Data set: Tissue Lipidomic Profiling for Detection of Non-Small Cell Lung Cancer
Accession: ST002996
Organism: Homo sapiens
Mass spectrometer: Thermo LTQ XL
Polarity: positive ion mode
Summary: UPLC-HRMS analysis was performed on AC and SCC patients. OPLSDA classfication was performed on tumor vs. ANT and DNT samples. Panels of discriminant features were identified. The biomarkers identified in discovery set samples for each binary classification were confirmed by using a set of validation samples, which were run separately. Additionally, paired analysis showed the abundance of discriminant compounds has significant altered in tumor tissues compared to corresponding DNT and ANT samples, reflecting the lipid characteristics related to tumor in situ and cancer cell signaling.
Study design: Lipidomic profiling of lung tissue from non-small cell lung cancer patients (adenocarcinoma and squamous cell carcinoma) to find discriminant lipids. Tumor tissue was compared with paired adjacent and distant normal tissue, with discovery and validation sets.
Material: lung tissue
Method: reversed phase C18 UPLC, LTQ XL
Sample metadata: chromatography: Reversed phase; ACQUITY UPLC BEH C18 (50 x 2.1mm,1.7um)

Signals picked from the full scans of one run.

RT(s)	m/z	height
510	227.166	7.8e3
510	199.137	5.2e3
510	152.071	4.9e3
510	806.575	4.2e3
510	218.141	4.1e3
510	214.143	2.0e3
510	211.086	2.0e3
511	132.101	2.7e4
511	280.166	3.0e3
511	131.081	2.1e3
511	432.237	2.0e3
511	187.128	1.9e3
511	124.075	1.8e3
511	138.091	1.7e3
512	61.064	6.8e4
512	195.123	6.7e3
512	167.014	5.0e3
512	100.075	4.2e3
512	558.482	4.0e3
512	139.086	2.1e3
512	143.117	2.1e3
512	181.133	2.0e3
513	236.115	2.3e3
513	199.992	1.7e3
514	170.067	4.4e3
514	186.045	4.0e3
514	558.491	3.5e3
514	104.070	2.5e3
514	158.965	1.9e3
515	384.337	5.4e3
515	60.080	4.8e3
515	279.165	2.0e3
515	388.397	1.7e3
515	166.107	1.7e3
516	536.509	6.6e3
516	121.120	6.2e3
516	384.358	5.1e3
516	729.594	3.2e3
516	184.171	3.2e3
516	205.088	2.3e3
516	280.991	1.9e3
517	536.500	8.8e3
517	242.177	8.2e3
517	197.211	7.9e3
517	384.340	5.2e3
517	199.990	4.5e3
517	388.392	2.9e3
518	59.060	7.3e4
518	734.567	6.4e3
518	128.070	2.6e3
518	184.985	2.3e3
518	214.092	2.3e3
518	97.039	1.9e3
518	350.269	1.8e3
518	218.211	1.7e3
518	219.141	1.7e3
518	170.068	1.7e3
519	180.101	2.8e3
519	246.242	2.2e3
520	338.330	3.6e3
520	452.388	2.2e3
522	98.059	2.0e3
522	358.371	1.9e3
522	197.118	1.9e3
522	158.081	1.8e3
524	199.138	5.4e3
524	258.172	1.9e3
525	443.398	3.8e3
525	277.127	2.2e3
527	103.111	8.4e4
527	86.954	6.1e4
527	152.070	7.3e3
527	618.922	2.8e3
527	109.075	2.7e3
527	315.779	2.5e3
527	176.091	2.3e3
527	338.334	2.2e3
527	243.178	2.1e3
527	241.768	2.1e3
527	190.107	1.9e3
528	782.532	5.3e3
528	189.097	4.0e3
528	429.808	3.9e3
528	764.518	2.3e3
528	274.165	2.0e3
528	360.362	1.7e3
529	61.064	8.2e4
529	197.128	2.7e4
529	241.143	3.3e3
529	260.185	2.6e3
529	422.307	2.6e3
529	125.107	2.4e3
529	102.094	2.3e3
529	64.017	2.0e3
529	1229.665	1.8e3
529	524.551	1.8e3
529	60.442	1.7e3
529	128.106	1.7e3
530	81.396	2.3e4
530	199.142	7.3e3
